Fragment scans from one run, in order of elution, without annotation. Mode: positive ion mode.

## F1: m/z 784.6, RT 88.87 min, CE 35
299.2:8 367.1:11 411.0:14 438.3:8 448.5:30 467.8:16 474.3:19 477.3:12 522.5:9 536.5:14 548.6:14 551.1:8 552.7:11 566.4:9 570.1:16 578.4:12 613.0:12 650.2:13 654.4:24 664.8:14 668.3:9 671.6:10 685.8:14 702.9:17 724.4:12 728.8:28 766.3:100 767.1:43

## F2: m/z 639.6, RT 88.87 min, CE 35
204.9:9 221.1:13 235.9:8 301.2:10 317.3:10 329.1:9 336.9:10 341.3:9 371.4:18 387.2:31 389.3:65 406.9:26 465.2:12 489.4:10 491.4:9 542.3:10 551.3:16 558.8:21 574.3:9 579.5:17 581.5:9 594.4:10 595.7:8 611.5:35 616.3:15 621.0:31 621.6:100 622.5:10

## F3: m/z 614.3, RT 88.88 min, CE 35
185.2:22 210.9:21 231.1:31 268.3:27 281.1:28 283.2:29 293.1:20 307.4:22 310.4:20 357.2:27 366.5:19 388.5:26 415.7:29 445.3:31 526.4:30 539.4:56 555.5:20 557.9:20 561.6:26 567.4:22 568.4:50 573.5:51 577.9:41 579.0:37 581.9:35 595.4:100 596.2:93 597.2:87

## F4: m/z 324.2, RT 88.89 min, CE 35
212.0:3 268.1:100 306.1:2

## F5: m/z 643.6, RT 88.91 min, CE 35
220.1:8 307.1:12 311.3:9 335.2:10 342.2:9 347.8:11 365.2:8 367.2:15 389.0:21 397.1:11 398.2:8 420.9:8 454.9:9 455.5:18 499.6:8 513.1:14 524.7:9 539.1:18 555.7:13 557.2:16 566.3:9 569.1:25 589.7:8 597.2:8 601.5:8 607.0:18 609.1:8 625.4:100

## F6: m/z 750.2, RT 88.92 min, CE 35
239.1:25 249.1:27 257.2:21 295.4:17 297.2:34 327.4:31 367.2:22 393.2:25 444.7:24 453.3:26 467.5:30 486.0:25 507.5:19 512.7:23 529.4:24 535.4:20 617.6:18 619.5:34 634.3:20 687.8:19 689.2:18 691.3:31 703.5:45 711.8:25 715.5:21 731.3:100 732.3:27 733.6:19

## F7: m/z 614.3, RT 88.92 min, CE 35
220.8:24 258.9:16 270.9:19 291.3:16 307.4:17 323.2:27 335.4:18 374.9:16 379.5:18 430.7:22 431.4:16 464.6:18 473.2:21 484.3:22 509.5:34 511.1:26 522.0:24 538.4:19 547.4:24 553.8:20 567.7:38 568.8:39 569.7:20 572.4:80 579.3:31 595.3:43 596.1:90 597.3:100

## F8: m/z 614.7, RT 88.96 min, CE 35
265.2:44 323.3:27 326.2:19 411.3:21 438.3:28 456.8:19 461.5:47 473.5:20 478.8:27 491.5:27 502.4:20 510.1:19 526.3:23 547.3:24 550.7:28 554.5:29 557.2:26 561.2:43 565.0:44 568.6:66 569.6:35 571.2:28 572.8:26 578.0:22 579.0:24 583.4:33 596.2:100 597.3:99

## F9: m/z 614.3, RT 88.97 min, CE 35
175.2:24 209.3:28 254.2:25 295.2:42 323.4:51 349.5:21 390.3:42 394.3:39 399.6:43 419.4:29 436.5:24 453.3:34 463.4:32 492.8:29 508.3:30 527.4:29 533.2:47 539.7:26 540.8:69 547.3:37 554.8:26 559.4:33 567.8:100 570.4:28 573.0:100 578.2:44 595.4:71 596.6:64

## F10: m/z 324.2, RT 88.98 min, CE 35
212.0:3 268.1:100 306.2:1

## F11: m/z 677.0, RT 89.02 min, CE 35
209.1:30 236.2:19 261.0:19 272.2:18 297.1:17 301.1:17 309.3:19 356.7:29 365.4:23 372.4:17 399.1:26 402.2:23 413.0:27 423.4:32 458.9:18 501.4:17 528.0:28 560.8:19 574.7:31 602.3:18 615.2:23 616.5:48 618.0:60 619.1:26 640.3:24 648.3:22 653.1:37 659.1:100

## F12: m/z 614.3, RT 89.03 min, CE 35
277.4:16 283.2:26 295.8:16 309.2:25 321.5:24 323.2:27 341.6:15 349.4:22 381.2:22 397.1:21 411.4:18 434.4:20 439.6:27 452.3:26 478.5:18 484.4:45 505.6:18 533.8:15 547.2:26 551.6:15 553.7:22 567.7:15 572.6:25 578.1:16 579.0:16 595.5:52 596.6:100 597.3:22

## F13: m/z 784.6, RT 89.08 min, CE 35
373.4:40 374.5:24 385.0:25 414.2:25 437.4:43 463.5:27 465.6:41 479.2:27 525.8:24 555.3:47 581.5:27 586.7:70 636.2:24 639.3:55 657.4:29 671.4:40 679.2:21 681.8:31 693.5:30 696.0:27 714.2:29 719.8:43 725.6:74 732.3:26 739.7:100 749.6:28 757.7:32 767.3:37

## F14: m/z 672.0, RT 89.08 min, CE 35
247.0:23 278.3:35 289.2:31 306.8:20 341.2:21 347.2:26 365.2:22 369.3:28 390.4:22 391.4:25 413.0:25 439.2:27 449.8:24 461.5:23 484.2:24 485.4:24 501.3:28 523.4:40 553.3:47 561.7:21 567.5:56 573.5:31 583.5:35 592.5:47 613.4:20 635.4:32 653.3:100 655.4:41

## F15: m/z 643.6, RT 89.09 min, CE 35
228.0:18 245.5:10 281.0:10 291.3:13 312.1:19 323.1:15 325.4:24 335.5:11 356.3:10 369.3:13 410.6:11 423.0:12 441.3:10 456.3:11 483.1:12 492.5:17 494.2:13 512.2:15 513.1:25 525.7:17 576.3:16 582.7:12 585.0:9 586.0:21 594.1:22 607.4:14 625.4:100 626.5:12

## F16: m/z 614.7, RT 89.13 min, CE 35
251.0:20 297.2:19 321.3:17 323.2:16 327.4:25 350.2:19 351.5:34 363.2:18 391.1:20 394.9:25 400.4:17 415.5:35 417.3:16 429.5:24 441.3:19 490.7:30 510.3:39 524.8:16 536.6:27 555.4:24 557.5:47 565.4:20 568.5:79 572.3:17 579.2:24 581.5:18 596.2:94 597.3:100

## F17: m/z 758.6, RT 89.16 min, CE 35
281.3:25 283.4:49 323.3:25 324.1:33 371.2:21 376.3:21 379.3:50 397.6:71 410.4:59 427.1:41 437.4:17 445.4:52 492.8:34 502.4:32 508.2:29 530.6:27 594.3:22 658.6:32 673.7:26 680.2:29 681.6:24 686.3:31 687.3:33 698.7:27 700.7:26 725.8:22 739.9:100 741.7:56

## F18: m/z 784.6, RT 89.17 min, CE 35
248.2:46 293.2:21 312.6:16 339.3:80 357.0:22 384.3:27 436.2:33 454.0:41 502.7:19 512.3:70 545.0:29 566.5:28 572.5:17 583.5:20 588.7:53 601.4:35 612.5:18 632.1:73 636.7:34 653.3:16 667.8:34 687.6:28 691.9:44 742.9:27 748.1:40 761.1:48 766.1:100 766.8:81

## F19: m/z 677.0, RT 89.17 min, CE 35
197.0:12 225.1:17 257.1:11 295.3:21 299.2:11 308.4:24 309.8:12 313.0:19 322.3:18 395.4:15 411.4:12 435.3:16 437.1:12 464.3:14 467.1:22 504.8:11 505.8:19 523.3:18 549.2:14 602.8:14 605.3:21 618.3:20 623.5:22 629.0:16 631.2:26 640.4:15 641.4:52 658.5:100

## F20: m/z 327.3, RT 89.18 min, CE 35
109.0:1 111.0:2 129.0:2 129.9:2 137.0:1 140.9:2 142.9:4 143.9:2 152.1:1 155.0:2 157.0:2 169.1:1 170.0:1 200.1:2 213.4:4 214.2:4 227.1:4 228.2:5 249.0:5 250.2:4 279.1:2 281.7:3 282.4:10 292.3:6 297.2:6 309.2:6 310.2:100 311.2:2

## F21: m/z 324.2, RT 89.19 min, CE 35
212.0:2 268.1:100

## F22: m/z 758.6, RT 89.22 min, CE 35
305.1:12 347.0:11 349.1:19 368.3:21 379.3:21 385.4:10 411.3:8 415.5:33 462.9:8 478.4:20 504.5:13 509.3:19 517.4:13 535.6:9 551.8:7 556.7:9 581.7:13 592.4:9 611.3:16 621.6:13 623.4:14 684.7:17 702.4:20 716.9:17 723.6:10 724.4:23 740.2:100 741.0:16

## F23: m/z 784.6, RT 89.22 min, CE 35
235.2:24 240.1:40 265.2:23 346.5:15 369.1:20 390.8:21 395.5:16 447.5:16 450.9:18 465.1:34 501.4:18 505.1:47 516.6:22 530.3:30 533.4:18 567.3:22 591.5:20 604.5:21 706.6:19 707.5:21 727.4:36 741.9:22 747.9:81 749.0:21 749.9:34 766.1:100 766.8:59 767.6:23

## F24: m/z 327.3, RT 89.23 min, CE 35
94.9:2 97.0:2 128.9:4 130.1:3 137.1:2 140.9:2 143.0:3 143.9:3 155.1:2 156.0:3 169.1:1 170.0:2 200.1:2 213.1:2 214.1:5 227.2:2 228.2:7 242.1:3 249.2:2 250.2:8 254.2:2 282.2:13 292.2:3 297.2:5 300.1:2 309.2:5 310.3:100 310.9:2

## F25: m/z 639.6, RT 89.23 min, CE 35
193.1:18 249.5:9 295.2:11 311.2:11 341.4:8 369.3:22 383.4:13 385.4:17 387.3:25 389.1:46 403.5:19 405.2:8 407.0:26 417.3:9 442.7:10 449.3:12 469.6:8 523.3:11 527.2:13 551.6:19 579.6:10 592.8:15 608.6:11 611.5:8 621.5:100 622.7:9 630.3:12 631.1:11

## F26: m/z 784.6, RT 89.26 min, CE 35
221.1:22 296.2:45 391.8:37 394.2:41 404.9:56 424.3:38 479.2:28 481.7:24 502.7:100 504.5:89 507.2:25 522.3:55 565.4:30 579.3:59 597.3:44 601.3:28 626.4:57 649.6:28 668.1:30 669.0:22 679.2:36 685.8:68 701.1:31 710.5:44 725.6:35 745.6:85 766.6:30 767.5:70

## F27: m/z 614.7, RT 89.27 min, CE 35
187.3:30 195.2:31 223.0:17 261.4:18 274.3:20 280.5:15 323.1:27 337.2:14 351.1:32 366.3:18 453.2:19 463.0:25 501.5:23 537.2:19 540.1:17 541.3:15 551.3:19 561.1:21 565.4:41 568.5:73 569.5:17 572.3:14 578.8:75 588.3:19 596.2:73 596.8:18 597.4:100 605.5:24

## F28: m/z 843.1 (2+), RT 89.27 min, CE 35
243.4:23 293.4:59 307.2:89 323.4:60 365.4:28 439.5:97 445.2:33 480.0:42 493.3:65 562.4:93 610.6:29 626.6:29 659.6:27 681.6:100 697.6:45 733.9:28 745.9:71 753.1:33 755.8:65 768.3:33 781.1:27 784.9:75 788.4:48 789.7:43 793.4:70 795.9:48 809.0:27 824.6:70

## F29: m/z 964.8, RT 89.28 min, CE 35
297.5:61 483.2:35 572.3:81 576.7:19 600.4:42 628.5:35 640.6:19 675.7:69 820.8:89 834.6:30 919.9:79 921.5:100

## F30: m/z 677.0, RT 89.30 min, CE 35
229.3:18 265.3:20 328.0:16 344.2:13 356.9:17 359.2:27 385.0:37 397.2:14 399.4:12 405.4:17 473.6:13 479.8:22 488.4:14 492.5:13 529.2:18 545.9:13 592.4:22 599.3:12 602.8:17 609.6:30 618.9:27 627.6:14 628.9:18 639.4:13 641.6:45 642.6:17 658.3:73 659.5:100

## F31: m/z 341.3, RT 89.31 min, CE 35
109.0:2 121.0:1 123.1:3 151.0:1 165.0:1 169.2:1 175.1:2 247.2:3 249.2:3 255.1:1 297.2:2 301.3:2 307.3:6 315.1:2 323.3:1 325.3:100

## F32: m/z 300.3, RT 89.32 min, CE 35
268.9:1 282.2:100 283.2:1

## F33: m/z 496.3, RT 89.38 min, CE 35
184.1:42 247.1:1 436.4:2 438.5:1 447.3:2 460.1:1 478.4:100 479.4:3

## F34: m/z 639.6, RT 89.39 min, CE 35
255.2:9 301.2:11 341.1:8 345.7:13 369.3:8 371.3:21 387.1:14 389.2:91 390.9:16 405.4:12 407.1:45 411.5:9 422.9:8 425.4:11 449.4:7 467.5:11 499.4:13 525.4:7 535.4:8 536.7:8 541.3:7 547.4:14 565.3:12 581.6:11 591.8:7 603.5:13 611.6:19 621.5:100

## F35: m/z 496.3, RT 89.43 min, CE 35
184.0:33 478.4:100

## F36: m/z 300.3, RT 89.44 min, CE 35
282.3:100

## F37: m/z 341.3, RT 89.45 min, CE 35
121.0:2 135.1:1 143.0:2 169.0:2 173.0:2 183.1:2 187.0:1 247.2:3 287.4:1 299.5:1 305.3:4 313.3:1 323.3:100

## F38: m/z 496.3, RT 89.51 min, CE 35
184.1:39 478.4:100

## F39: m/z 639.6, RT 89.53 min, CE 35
203.0:8 205.0:12 263.2:8 269.4:8 303.0:13 323.4:9 341.4:8 353.4:20 369.2:17 371.3:49 387.2:8 389.2:72 406.9:47 411.4:14 447.0:11 459.5:9 507.2:11 535.4:10 553.5:14 563.6:11 564.9:18 593.3:13 597.7:14 600.9:11 611.5:24 621.5:100 622.3:15 639.6:10

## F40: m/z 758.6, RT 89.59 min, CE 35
253.3:13 275.6:20 325.0:30 343.7:20 355.0:19 378.5:22 391.4:31 416.3:23 417.2:14 484.2:53 496.6:12 517.8:40 559.7:20 563.2:11 619.7:65 620.9:12 646.5:21 647.4:16 684.3:50 696.6:43 704.5:31 705.4:27 706.2:12 712.9:22 721.7:16 723.0:17 723.7:19 740.5:100

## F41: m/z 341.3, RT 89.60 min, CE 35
108.9:1 122.9:3 125.0:2 137.1:2 151.1:2 175.1:1 185.1:1 189.1:1 247.1:2 249.1:2 255.2:2 269.3:1 301.3:4 307.3:6 324.5:7 325.2:100

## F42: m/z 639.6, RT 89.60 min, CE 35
191.1:7 202.8:13 291.3:7 303.0:7 305.5:9 311.2:8 314.9:7 325.9:14 337.3:7 361.4:9 369.2:11 371.4:25 387.3:34 389.3:59 396.2:6 406.9:34 429.7:13 442.0:15 466.0:7 481.6:6 509.3:9 551.2:10 579.1:8 585.4:9 605.4:10 611.5:25 621.5:100 622.5:18

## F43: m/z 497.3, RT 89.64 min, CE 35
184.0:40 185.0:7 266.9:1 409.3:1 439.3:1 451.4:1 477.4:1 478.4:28 479.4:100

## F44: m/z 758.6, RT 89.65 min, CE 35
271.2:11 279.2:15 321.4:21 408.1:12 438.9:22 443.5:10 456.3:19 502.5:100 523.7:16 556.3:39 561.3:41 568.4:19 575.6:12 612.6:22 647.5:11 654.8:11 668.5:35 683.6:18 684.5:13 701.7:19 704.9:12 719.8:24 720.6:11 722.4:52 729.3:30 730.0:23 740.7:15 749.1:30

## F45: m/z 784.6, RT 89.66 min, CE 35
277.0:24 309.4:35 332.9:19 379.9:48 391.4:40 399.5:29 424.0:26 426.2:100 441.3:33 447.3:55 468.2:48 477.3:20 502.4:25 517.0:31 520.6:76 594.3:31 604.6:21 622.5:43 626.4:33 658.4:20 679.5:27 696.5:25 710.3:42 731.4:64 738.5:68 740.5:20 766.5:92 782.4:28

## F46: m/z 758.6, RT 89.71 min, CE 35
279.2:100 314.5:26 321.3:34 354.7:32 406.4:25 409.1:31 412.3:27 429.1:48 432.4:32 467.4:51 473.1:33 496.4:88 502.7:65 590.0:38 591.4:34 646.8:76 660.1:24 669.9:58 695.0:27 695.7:28 699.1:25 699.9:29 711.6:39 714.4:26 715.8:27 739.6:75 740.5:82 741.8:29

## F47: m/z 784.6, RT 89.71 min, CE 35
241.2:40 247.1:46 277.6:36 283.5:55 320.4:24 351.3:27 353.2:43 354.5:32 360.1:78 415.2:42 423.2:50 463.4:77 502.4:28 504.2:57 623.5:49 637.7:50 641.8:38 650.4:65 654.6:48 673.3:24 685.4:25 696.4:70 708.4:100 724.0:46 738.4:80 748.8:24 766.6:49 767.2:73

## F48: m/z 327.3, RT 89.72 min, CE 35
95.9:2 96.9:2 111.0:2 112.0:2 123.0:2 128.8:4 129.8:3 141.9:1 143.0:2 144.1:3 146.0:1 156.0:3 169.1:1 213.1:4 214.1:3 226.3:2 228.2:6 249.6:5 250.3:8 268.1:1 271.1:1 281.8:4 282.4:7 292.4:6 297.2:4 300.4:4 309.6:15 310.3:100

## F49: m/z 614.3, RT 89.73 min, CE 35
262.9:18 283.4:21 305.6:16 323.3:25 347.5:22 385.2:25 410.4:18 424.2:23 438.9:21 497.4:22 498.1:32 508.3:26 533.0:17 540.8:33 547.7:20 550.6:16 553.1:17 555.0:31 557.5:28 562.0:17 564.7:22 568.3:37 570.5:29 578.9:41 582.5:34 595.4:61 596.4:91 597.4:100

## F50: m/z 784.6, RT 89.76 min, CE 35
288.9:25 297.1:21 340.5:34 364.8:22 382.0:23 394.1:92 402.3:75 439.8:22 511.4:28 522.5:27 548.6:37 551.2:49 563.2:19 594.5:40 623.4:25 648.2:40 652.5:100 655.6:21 675.2:46 682.0:52 696.6:23 713.0:32 723.9:75 748.5:51 756.8:43 761.4:28 765.9:28 784.8:26

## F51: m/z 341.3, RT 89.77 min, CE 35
109.0:3 111.0:1 123.1:2 137.0:1 175.1:2 247.2:2 249.3:2 255.2:3 269.3:1 272.7:1 297.2:1 301.3:3 307.3:4 311.2:2 323.3:2 325.2:100 329.1:1

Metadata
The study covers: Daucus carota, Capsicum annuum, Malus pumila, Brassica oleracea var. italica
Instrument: LTQ-FT (Thermo Fisher Scientific)
Sample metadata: isolate: KDRI2022_SE62_KP007; organism: Vitis sp.; tissue: flesh of fruit
Data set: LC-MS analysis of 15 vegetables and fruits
